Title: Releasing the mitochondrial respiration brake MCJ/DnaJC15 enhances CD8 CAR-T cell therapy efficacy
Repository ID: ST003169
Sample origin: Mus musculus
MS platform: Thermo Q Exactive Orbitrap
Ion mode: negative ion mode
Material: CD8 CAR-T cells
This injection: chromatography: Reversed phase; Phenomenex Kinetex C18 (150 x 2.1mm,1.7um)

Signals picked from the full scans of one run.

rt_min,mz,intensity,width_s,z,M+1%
0.67,713.003,3.8e5,2,-,-
0.67,652.802,3.7e5,1,-,-
0.67,742.875,3.3e5,2,-,-
0.67,738.888,3.2e5,2,-,-
0.67,710.799,3.1e5,2,-,-
0.67,346.937,3.0e5,3,-,-
0.67,727.019,2.9e5,2,-,-
0.67,568.997,2.8e5,2,-,-
0.67,716.990,2.8e5,2,-,-
0.67,404.896,2.8e5,3,-,-
0.67,676.846,2.7e5,2,-,-
0.67,724.872,2.7e5,2,-,-
0.67,648.853,2.6e5,2,-,-
0.67,780.990,2.5e5,2,-,-
0.67,608.897,2.5e5,2,-,-
0.67,666.855,2.3e5,2,-,-
0.67,586.811,2.3e5,2,-,-
0.67,730.855,2.3e5,2,-,-
0.67,784.977,2.1e5,2,-,-
0.67,530.842,2.0e5,2,-,-
0.67,636.984,2.0e5,2,-,-
0.67,782.831,2.0e5,2,-,-
0.67,141.017,2.0e5,2,-,-
0.67,404.935,2.0e5,2,-,-
0.67,154.062,1.6e5,3,-,-
0.67,676.884,1.6e5,2,-,-
0.67,722.786,1.2e5,2,-,-
0.68,482.912,5.7e5,2,-,-
0.68,591.044,5.7e5,2,-,-
0.68,523.057,5.5e5,2,-,-
0.68,728.859,5.3e5,2,-,-
0.68,608.859,5.1e5,2,-,-
0.68,390.880,4.6e5,3,-,-
0.68,540.871,4.6e5,2,-,-
0.68,276.992,4.5e5,2,-,-
0.68,659.032,4.1e5,2,-,-
0.68,702.975,4.1e5,2,-,-
0.68,472.884,3.8e5,2,-,-
0.68,662.830,3.8e5,2,-,-
0.68,516.827,3.5e5,3,-,-
0.68,714.844,3.5e5,2,-,-
0.68,584.814,3.5e5,3,-,-
0.68,770.962,3.5e5,2,-,-
0.68,596.840,3.0e5,2,-,-
0.68,796.847,2.9e5,2,-,-
0.68,662.868,2.8e5,2,-,-
0.68,528.853,2.8e5,2,-,-
0.68,460.865,2.7e5,3,-,-
0.68,540.909,2.6e5,2,-,-
0.68,732.846,2.5e5,2,-,-
0.68,752.903,2.4e5,2,-,-
0.68,734.805,2.1e5,1,-,-
0.68,632.903,2.0e5,2,-,-
0.68,542.868,1.9e5,2,-,-
0.68,810.862,1.9e5,1,-,-
0.68,532.839,1.7e5,2,-,-
0.68,686.874,1.6e5,2,-,-
0.68,336.909,1.5e5,2,-,-
0.68,772.802,1.5e5,2,-,-
0.68,752.823,1.4e5,2,-,-
0.68,346.912,1.4e5,3,-,-
0.68,838.949,1.2e5,2,-,-
0.68,670.901,6.0e5,2,-,-
0.68,656.885,5.4e5,2,-,-
0.68,604.872,4.6e5,2,-,-
0.68,246.945,4.2e5,4,-,-
0.68,322.893,4.0e5,3,-,-
0.68,618.887,3.9e5,2,-,-
0.68,684.915,3.3e5,2,-,-
0.68,392.878,2.3e5,2,-,-
0.68,574.785,2.1e5,2,-,-
0.68,181.976,2.0e5,2,-,-
0.68,324.890,1.8e5,2,-,-
0.68,564.915,1.8e5,2,-,-
0.68,496.928,1.7e5,2,-,-
0.68,445.054,1.4e5,2,-,-
0.68,626.875,1.3e5,2,-,-
0.68,664.827,1.1e5,1,-,-
0.68,387.114,1.0e5,2,-,-
0.69,458.868,5.5e5,3,-,-
0.69,594.843,5.0e5,2,-,-
0.69,254.906,2.5e5,3,-,-
0.69,610.856,2.3e5,2,-,-
0.69,490.900,2.2e5,2,-,-
0.69,730.818,1.9e5,2,-,-
0.69,654.799,1.8e5,2,-,-
0.69,120.032,1.6e5,26,-,-
0.69,377.067,1.6e5,2,-,-
0.69,600.827,1.6e5,3,-,-
0.69,131.083,1.5e5,2,-,-
0.69,370.956,1.4e5,2,-,-
0.69,616.846,1.4e5,2,-,-
0.69,736.802,1.1e5,2,-,-
0.69,640.889,9.8e4,1,-,-
0.69,264.934,3.3e5,3,-,-
0.69,558.887,2.3e5,1,-,-
0.69,114.056,1.9e5,2,-,-
0.69,424.928,1.8e5,2,-,-
0.69,414.899,1.6e5,2,-,-
0.69,548.858,1.5e5,2,-,-
